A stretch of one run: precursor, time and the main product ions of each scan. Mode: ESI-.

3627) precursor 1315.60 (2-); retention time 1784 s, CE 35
1268.32;100.0,
1269.41;13.4

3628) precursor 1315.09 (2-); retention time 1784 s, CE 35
1268.32;100.0

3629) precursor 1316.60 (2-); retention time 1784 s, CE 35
1268.33;100.0,
1269.28;55.7,
1270.40;4.3

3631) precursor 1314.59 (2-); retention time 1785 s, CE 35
1268.31;100.0

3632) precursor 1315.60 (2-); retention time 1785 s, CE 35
1268.31;100.0,
1269.38;9.8

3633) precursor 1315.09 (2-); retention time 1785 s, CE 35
1268.30;100.0

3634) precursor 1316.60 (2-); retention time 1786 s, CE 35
1268.36;100.0,
1269.33;57.9,
1270.41;4.8

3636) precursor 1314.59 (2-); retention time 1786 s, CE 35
1268.34;100.0

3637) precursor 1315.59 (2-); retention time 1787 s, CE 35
1268.33;100.0,
1269.37;12.0

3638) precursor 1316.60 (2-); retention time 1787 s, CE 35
1268.32;100.0,
1269.32;61.5,
1270.36;5.9

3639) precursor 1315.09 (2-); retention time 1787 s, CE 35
1268.36;100.0

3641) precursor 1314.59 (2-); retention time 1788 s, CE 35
1268.32;100.0

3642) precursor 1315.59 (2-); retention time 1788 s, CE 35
1268.28;100.0,
1269.29;16.6

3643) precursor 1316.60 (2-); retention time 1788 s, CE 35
1268.37;100.0,
1269.32;50.6,
1270.30;4.9

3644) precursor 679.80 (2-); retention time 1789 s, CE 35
656.60;100.0,
1136.32;4.7,
1268.37;32.5,
1269.35;13.0,
1314.11;4.0

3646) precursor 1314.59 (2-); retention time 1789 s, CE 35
1267.83;5.1,
1268.44;100.0

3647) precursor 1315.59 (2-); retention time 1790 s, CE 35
1268.36;100.0,
1269.30;13.1

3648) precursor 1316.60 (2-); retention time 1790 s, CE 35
1268.36;100.0,
1269.33;50.7,
1270.31;3.6

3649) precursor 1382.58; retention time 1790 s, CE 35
1268.38;8.5,
1336.22;100.0

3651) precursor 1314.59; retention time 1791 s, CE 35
1268.31;100.0

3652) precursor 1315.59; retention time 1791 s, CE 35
1268.28;100.0,
1269.51;19.4

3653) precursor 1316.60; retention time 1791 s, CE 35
1268.35;100.0,
1269.32;52.1

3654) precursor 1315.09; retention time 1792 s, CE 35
1268.32;100.0

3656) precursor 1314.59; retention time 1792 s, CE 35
1268.33;100.0

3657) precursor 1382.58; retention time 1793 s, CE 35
1268.35;5.5,
1336.20;100.0

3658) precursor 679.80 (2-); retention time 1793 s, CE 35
516.09;3.7,
656.62;100.0,
657.79;3.2,
1136.23;4.2,
1268.27;35.7,
1269.23;15.4,
1314.08;4.9

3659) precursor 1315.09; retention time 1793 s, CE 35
1268.33;100.0

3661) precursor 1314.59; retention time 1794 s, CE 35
1268.31;100.0

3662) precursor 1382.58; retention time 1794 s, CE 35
1268.31;4.3,
1336.18;100.0

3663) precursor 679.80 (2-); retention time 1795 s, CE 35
516.13;4.9,
656.69;100.0,
657.78;3.2,
1136.39;4.0,
1268.39;36.0,
1269.42;16.6,
1314.18;5.8

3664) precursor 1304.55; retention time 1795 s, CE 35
908.14;3.2,
974.30;3.0,
1106.33;15.3,
1107.34;5.7,
1136.32;35.4,
1137.33;12.3,
1268.27;100.0,
1269.30;36.8

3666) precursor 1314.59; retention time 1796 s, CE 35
1268.35;100.0

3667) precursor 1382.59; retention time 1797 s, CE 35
1268.52;4.0,
1336.16;100.0

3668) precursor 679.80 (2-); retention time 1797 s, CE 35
514.94;5.3,
516.06;11.0,
517.05;3.1,
656.65;100.0,
1268.30;30.1,
1269.34;14.5,
1314.09;5.3

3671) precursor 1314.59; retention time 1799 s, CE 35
1268.31;100.0

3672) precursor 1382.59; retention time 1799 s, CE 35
1268.38;6.1,
1334.38;3.1,
1335.58;10.6,
1336.18;100.0

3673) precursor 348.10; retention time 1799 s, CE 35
206.97;94.5,
207.98;4.0,
278.87;7.2,
290.83;44.5,
303.99;100.0,
305.03;7.1

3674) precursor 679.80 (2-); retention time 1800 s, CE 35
515.11;13.4,
515.98;32.5,
517.12;8.3,
632.88;6.2,
655.49;3.9,
656.67;100.0,
657.82;4.6,
660.18;4.2,
660.93;3.3,
661.88;5.7,
1136.40;4.0,
1268.26;31.9,
1269.40;15.6,
1314.09;4.4

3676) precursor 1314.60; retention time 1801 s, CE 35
1268.31;100.0

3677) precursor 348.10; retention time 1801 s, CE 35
206.98;100.0,
208.10;4.9,
278.84;5.5,
290.92;39.4,
304.00;97.9,
305.07;7.9

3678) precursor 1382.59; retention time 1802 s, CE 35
1268.24;5.8,
1334.31;5.8,
1335.70;19.1,
1336.34;100.0,
1345.44;4.7,
1346.40;3.1

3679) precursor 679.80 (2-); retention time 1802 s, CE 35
515.27;65.0,
516.05;100.0,
516.94;15.4,
542.93;7.9,
618.28;8.5,
631.63;9.1,
632.80;6.8,
633.82;7.7,
634.89;10.5,
656.48;93.8,
657.19;58.8,
661.99;11.6,
1268.29;56.9,
1269.34;24.0

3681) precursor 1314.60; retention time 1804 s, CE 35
1268.28;100.0

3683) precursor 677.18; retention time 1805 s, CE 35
514.97;100.0,
516.04;22.4

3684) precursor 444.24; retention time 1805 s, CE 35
220.92;7.3,
398.05;100.0,
399.05;25.6

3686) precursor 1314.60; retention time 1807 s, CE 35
1268.33;100.0

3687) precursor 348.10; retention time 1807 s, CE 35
207.00;98.7,
208.04;3.6,
278.88;7.2,
290.90;34.2,
304.02;100.0,
305.10;7.3

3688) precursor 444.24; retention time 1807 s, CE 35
220.99;4.3,
236.12;3.6,
398.05;100.0,
399.08;20.2

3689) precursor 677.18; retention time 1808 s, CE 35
515.01;100.0,
516.02;24.7,
629.53;3.0,
631.02;3.7,
643.27;5.6

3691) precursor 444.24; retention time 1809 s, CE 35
236.11;4.0,
398.09;100.0,
399.04;20.4

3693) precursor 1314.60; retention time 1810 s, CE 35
1268.31;100.0

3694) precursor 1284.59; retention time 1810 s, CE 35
1237.81;14.1,
1238.42;100.0

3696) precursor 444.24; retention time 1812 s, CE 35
398.03;100.0,
399.15;20.8

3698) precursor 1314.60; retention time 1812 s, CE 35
1267.73;9.7,
1268.44;100.0

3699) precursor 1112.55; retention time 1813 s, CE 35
1048.23;4.9,
1064.13;3.1,
1066.24;100.0

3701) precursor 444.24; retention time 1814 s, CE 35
236.11;4.5,
398.09;100.0,
399.06;19.8

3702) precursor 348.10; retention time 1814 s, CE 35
207.02;87.2,
208.08;3.4,
278.95;5.1,
290.88;38.5,
304.04;100.0,
305.17;6.0

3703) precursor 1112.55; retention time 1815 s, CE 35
1048.21;5.6,
1066.26;100.0

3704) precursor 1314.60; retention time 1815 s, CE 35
1267.72;7.9,
1268.36;100.0

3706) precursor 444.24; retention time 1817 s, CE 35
220.95;3.2,
236.23;3.8,
398.11;100.0,
399.04;19.0

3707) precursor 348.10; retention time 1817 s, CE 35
206.92;98.7,
207.94;3.5,
278.94;7.4,
290.82;36.5,
304.03;100.0,
305.05;4.7,
329.09;3.1

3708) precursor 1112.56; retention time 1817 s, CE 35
1048.30;6.9,
1064.25;5.8,
1065.74;15.7,
1066.40;100.0

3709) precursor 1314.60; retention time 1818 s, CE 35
1268.26;100.0

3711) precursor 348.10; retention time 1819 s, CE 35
206.97;95.3,
208.07;5.7,
278.82;7.9,
290.81;35.9,
304.00;100.0,
305.02;9.1

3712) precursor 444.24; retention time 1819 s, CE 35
220.87;6.6,
236.10;3.9,
347.96;3.1,
397.99;100.0,
399.09;21.4

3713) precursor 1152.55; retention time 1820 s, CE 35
1106.17;100.0

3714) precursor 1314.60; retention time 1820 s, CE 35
1267.76;12.9,
1268.44;100.0

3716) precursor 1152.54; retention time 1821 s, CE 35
1104.38;3.8,
1106.26;100.0

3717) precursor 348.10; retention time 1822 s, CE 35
207.00;90.2,
208.02;4.1,
278.85;7.2,
290.83;36.5,
303.99;100.0,
305.02;7.8,
329.02;3.4

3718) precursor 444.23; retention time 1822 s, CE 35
219.06;3.8,
220.96;16.5,
222.95;4.9,
347.98;3.4,
352.90;4.2,
374.25;3.0,
398.07;100.0,
399.07;27.5

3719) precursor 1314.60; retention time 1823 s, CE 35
1267.77;15.5,
1268.40;100.0

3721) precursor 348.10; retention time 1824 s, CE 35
206.99;100.0,
208.05;4.6,
278.97;6.3,
290.83;42.0,
304.06;95.3,
305.16;8.3

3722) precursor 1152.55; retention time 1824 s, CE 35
1104.18;6.5,
1106.19;100.0

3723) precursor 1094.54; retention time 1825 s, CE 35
1046.22;4.4,
1048.28;100.0

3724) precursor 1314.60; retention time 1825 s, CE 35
1266.18;5.4,
1267.82;16.6,
1268.46;100.0

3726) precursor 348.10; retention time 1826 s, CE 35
206.97;98.9,
207.98;4.2,
278.84;7.0,
290.80;40.5,
303.97;100.0,
305.05;6.5

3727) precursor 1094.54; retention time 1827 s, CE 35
1046.32;3.4,
1048.25;100.0

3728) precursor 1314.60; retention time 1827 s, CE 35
1266.35;5.3,
1268.25;100.0

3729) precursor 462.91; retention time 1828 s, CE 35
160.86;5.2,
218.89;6.0,
220.87;6.2,
301.15;4.7,
394.94;3.9,
404.01;15.8,
404.80;100.0,
405.88;17.8

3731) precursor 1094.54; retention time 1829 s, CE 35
1046.18;4.1,
1048.24;100.0

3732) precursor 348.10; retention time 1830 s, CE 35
207.00;88.7,
207.99;5.3,
278.88;5.9,
290.87;35.3,
304.04;100.0,
305.12;6.8

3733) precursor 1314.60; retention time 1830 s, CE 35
1268.31;100.0

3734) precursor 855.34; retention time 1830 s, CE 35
460.09;5.4,
504.13;23.4,
505.16;3.4,
517.12;6.0,
536.16;100.0,
537.10;12.5,
674.44;3.7,
691.01;9.5,
692.19;3.2,
693.19;4.7,
698.13;18.5,
795.22;8.5,
821.25;3.2,
837.24;7.7

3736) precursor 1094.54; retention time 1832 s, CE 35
1046.29;4.5,
1048.29;100.0

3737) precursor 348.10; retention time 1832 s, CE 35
206.95;97.8,
278.86;6.4,
290.81;39.6,
304.02;100.0,
305.12;8.4

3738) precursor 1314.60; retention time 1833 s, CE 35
1266.39;3.7,
1268.26;100.0

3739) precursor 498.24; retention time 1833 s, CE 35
161.04;8.2,
187.03;15.8,
289.12;9.1,
318.08;16.1,
322.95;5.2,
336.14;37.9,
337.23;7.3,
367.19;100.0,
368.07;11.0,
428.95;10.9,
441.11;8.3,
451.02;10.1,
451.92;7.6,
452.88;6.4

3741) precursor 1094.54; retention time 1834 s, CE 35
1046.23;5.0,
1048.24;100.0

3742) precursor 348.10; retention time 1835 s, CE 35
207.02;94.0,
208.12;4.2,
278.86;7.2,
290.87;38.5,
303.99;100.0,
305.00;8.0

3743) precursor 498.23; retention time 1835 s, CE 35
155.96;6.8,
161.03;10.1,
186.96;12.9,
289.09;6.5,
318.06;18.6,
336.27;23.9,
367.09;100.0,
368.18;18.8,
429.01;7.5,
430.81;4.8,
440.89;6.8,
451.39;7.4,
452.39;5.8,
453.03;8.5

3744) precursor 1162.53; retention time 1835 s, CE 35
839.05;3.2,
1001.04;8.0,
1114.07;8.6,
1115.65;27.9,
1116.35;100.0

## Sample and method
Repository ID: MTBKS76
